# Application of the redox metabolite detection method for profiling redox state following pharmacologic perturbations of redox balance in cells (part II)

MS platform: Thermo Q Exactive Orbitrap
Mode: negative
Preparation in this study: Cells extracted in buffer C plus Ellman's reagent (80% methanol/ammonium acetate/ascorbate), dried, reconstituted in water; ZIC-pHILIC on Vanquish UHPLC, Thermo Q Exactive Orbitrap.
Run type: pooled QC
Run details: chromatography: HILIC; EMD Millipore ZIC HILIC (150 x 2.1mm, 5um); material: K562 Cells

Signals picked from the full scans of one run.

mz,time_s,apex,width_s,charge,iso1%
560.318,1138,2.3e5,17,2,102
666.283,1138,2.2e5,23,2,87
91.638,1138,1.9e5,19,-,-
91.639,1138,1.7e5,21,-,-
468.856,1138,1.5e5,6,-,-
296.919,1138,1.5e5,20,-,-
420.865,1138,1.2e5,6,-,-
438.866,1138,1.2e5,9,-,-
286.891,1138,9.2e4,6,-,-
294.887,1139,2.9e5,13,-,-
696.774,1139,1.6e5,35,-,-
230.936,1140,1.1e6,23,-,-
791.744,1140,8.7e5,21,-,-
970.687,1140,8.2e5,13,-,-
877.713,1140,7.1e5,17,-,-
758.758,1140,4.3e5,15,-,-
613.301,1140,3.6e5,13,-,-
580.313,1140,3.5e5,12,2,84
256.927,1140,3.5e5,14,-,-
204.971,1140,3.2e5,28,-,-
686.281,1140,2.7e5,15,2,59
270.943,1140,2.5e5,19,-,-
389.878,1140,1.6e5,12,-,-
362.892,1140,1.4e5,19,-,-
683.444,1142,2.3e5,31,-,-
368.384,1143,9.8e5,16,-,-
145.984,1143,9.1e5,30,-,-
908.711,1143,5.7e5,21,-,-
864.723,1143,5.6e5,17,-,-
163.964,1143,5.2e5,28,-,-
508.837,1143,3.8e5,18,-,-
202.953,1143,3.4e5,26,-,-
171.961,1143,3.3e5,26,-,-
334.876,1143,2.8e5,14,-,-
825.231,1143,2.6e5,9,-,-
101.989,1143,2.6e5,34,-,-
313.918,1143,2.6e5,23,-,-
772.250,1143,2.5e5,9,-,-
112.052,1143,2.2e5,76,-,-
294.918,1143,1.7e5,11,-,-
266.929,1143,1.5e5,20,-,-
482.871,1143,1.3e5,6,-,-
291.896,1143,1.2e5,6,-,-
264.908,1143,9.9e4,6,-,-
277.925,1144,3.4e5,24,-,-
343.897,1144,1.9e5,14,-,-
294.890,1144,9.6e4,13,-,-
692.786,1144,8.1e4,15,-,-
648.121,1144,5.9e4,15,-,-
296.908,1145,7.4e5,23,-,-
190.955,1145,3.0e5,11,-,-
334.917,1145,2.7e5,17,-,-
400.896,1145,2.3e5,17,-,-
633.297,1145,2.2e5,20,2,111
237.932,1145,2.1e5,14,-,-
102.990,1145,1.9e5,24,-,-
932.699,1145,1.5e5,11,-,-
246.898,1145,1.1e5,11,-,-
590.815,1145,1.1e5,6,-,-
250.145,1145,1.1e5,9,-,-
454.352,1145,9.1e4,6,-,-
261.150,1145,9.1e4,9,-,-
370.873,1145,8.4e4,6,-,-
480.853,1146,3.4e5,20,-,-
269.928,1147,2.5e5,20,-,-
334.913,1147,1.8e5,19,-,-
314.919,1147,1.6e5,11,-,-
372.894,1149,1.5e5,11,-,-
291.895,1149,1.4e5,5,-,-
306.922,1149,1.4e5,11,-,-
364.874,1149,7.9e4,6,-,-
352.863,1149,7.8e4,6,-,-
283.264,1149,7.7e4,6,-,-
386.881,1149,7.7e4,12,-,-
304.901,1149,7.2e4,10,-,-
352.894,1149,6.8e4,6,-,-
281.249,1151,1.2e5,6,-,-
328.880,1151,1.2e5,6,-,-
124.002,1151,9.3e4,11,-,-
527.330,1151,8.7e4,9,-,-
434.843,1151,8.4e4,6,-,-
336.890,1151,7.2e4,6,-,-
376.866,1151,6.9e4,9,-,-
873.383,1153,1.4e5,15,-,-
719.266,1153,1.2e5,13,-,-
185.972,1153,8.8e4,11,-,-
296.919,1153,7.3e4,5,-,-
396.862,1153,7.3e4,9,-,-
838.062,1155,1.3e5,13,-,-
246.930,1155,1.3e5,20,-,-
99.009,1155,1.1e5,15,-,-
966.016,1155,8.8e4,11,-,-
250.920,1155,6.8e4,5,-,-
683.272,1155,6.1e4,30,1,52
91.022,1158,6.6e5,56,-,-
222.915,1158,1.6e5,10,-,-
860.053,1158,1.3e5,9,-,-
172.958,1158,1.2e5,13,-,-
944.027,1158,9.7e4,9,-,-
739.262,1158,7.8e4,11,-,-
283.264,1158,6.4e4,5,-,-
138.020,1160,1.3e5,83,-,-
789.409,1160,8.9e4,9,-,-
115.076,1162,4.4e5,108,-,-
156.943,1162,1.5e5,26,-,-
200.957,1162,1.1e5,22,-,-
140.966,1162,8.7e4,17,-,-
799.731,1164,7.9e4,9,-,-
832.715,1164,6.8e4,9,-,-
673.770,1165,1.1e5,7,-,-
587.799,1165,8.5e4,8,1,37
355.873,1166,3.0e5,6,1,12
408.856,1166,2.8e5,7,1,10
840.706,1166,1.9e5,9,-,-
640.783,1166,1.4e5,7,1,24
620.786,1166,1.3e5,5,-,-
693.766,1166,1.2e5,7,1,40
648.769,1166,8.7e4,7,1,33
628.773,1167,2.0e5,8,-,-
375.870,1167,1.7e5,8,-,-
567.803,1167,6.3e4,9,-,-
416.843,1168,6.6e5,7,1,5
350.871,1168,6.0e5,9,1,5
456.835,1168,3.4e5,8,1,7
522.807,1168,2.6e5,8,-,-
562.800,1168,1.8e5,7,-,-
191.020,1168,1.7e5,24,-,-
363.860,1168,1.2e5,6,-,-
310.878,1170,6.9e5,9,-,-
644.747,1170,1.5e5,6,-,-
578.774,1170,1.1e5,7,-,-
424.830,1170,1.0e5,5,-,-
432.817,1171,4.8e5,4,-,-
366.845,1171,4.4e5,7,1,3
472.809,1171,2.4e5,5,-,-
118.958,1171,2.2e5,7,-,-
538.780,1171,2.0e5,7,-,-
660.721,1171,9.7e4,5,-,-
594.748,1171,9.3e4,6,-,-
371.847,1171,6.7e4,4,-,-
488.783,1172,1.6e5,7,-,-
554.756,1172,1.4e5,7,-,-
676.696,1172,7.7e4,4,-,-
610.723,1172,6.6e4,5,-,-
326.852,1173,6.9e5,8,1,3
448.790,1173,3.4e5,7,1,12
178.934,1173,1.8e5,13,-,-
504.757,1173,1.6e5,6,-,-
570.730,1173,1.5e5,5,-,-
466.762,1173,8.7e4,7,-,-
384.817,1173,8.1e4,6,-,-
692.671,1173,7.6e4,4,-,-
626.698,1173,7.0e4,6,-,-
506.754,1173,6.0e4,7,-,-
304.870,1173,5.9e4,11,-,-
260.880,1174,1.0e6,10,1,3
382.819,1174,3.7e5,7,-,-
586.703,1174,1.3e5,7,-,-
94.981,1175,9.4e5,17,-,-
342.826,1175,7.1e5,10,1,4
398.793,1175,4.7e5,10,1,4
156.952,1175,4.0e5,20,-,-
464.764,1175,3.5e5,5,-,-
480.738,1175,3.1e5,11,1,8
200.942,1175,2.8e5,22,-,-
140.940,1175,1.7e5,24,-,-
156.914,1175,1.7e5,7,-,-
520.731,1175,1.6e5,7,-,-
602.677,1175,1.4e5,8,-,-
564.722,1175,7.5e4,4,-,-
220.147,1175,6.8e4,10,-,-
522.728,1175,6.7e4,7,-,-
190.036,1175,6.1e4,13,-,-
642.671,1175,6.0e4,7,-,-
182.931,1177,9.0e5,24,-,-
95.986,1177,7.1e5,9,-,-
618.653,1177,2.0e5,8,-,-
536.704,1177,1.6e5,10,-,-
580.696,1177,1.0e5,8,-,-
756.568,1177,8.9e4,9,-,-
538.702,1177,8.1e4,8,-,-
184.930,1177,6.8e4,20,-,-
238.898,1177,5.9e4,21,-,-
596.670,1179,2.0e5,18,-,-
194.908,1179,8.1e4,20,-,-
620.651,1179,7.3e4,9,-,-
280.850,1179,5.9e4,17,-,-
414.767,1182,7.7e5,21,1,4
91.022,1182,6.6e5,68,-,-
278.852,1182,4.6e5,21,-,-
89.024,1182,3.6e5,78,-,-
320.844,1182,3.5e5,15,-,-
116.964,1182,1.7e5,7,-,-
554.677,1182,1.1e5,17,-,-
910.452,1182,9.0e4,20,-,-
145.014,1182,6.4e4,33,-,-
635.626,1182,6.0e4,6,-,-
422.799,1182,6.0e4,7,-,-
98.948,1182,5.9e4,9,-,-
94.981,1184,8.5e5,9,-,-
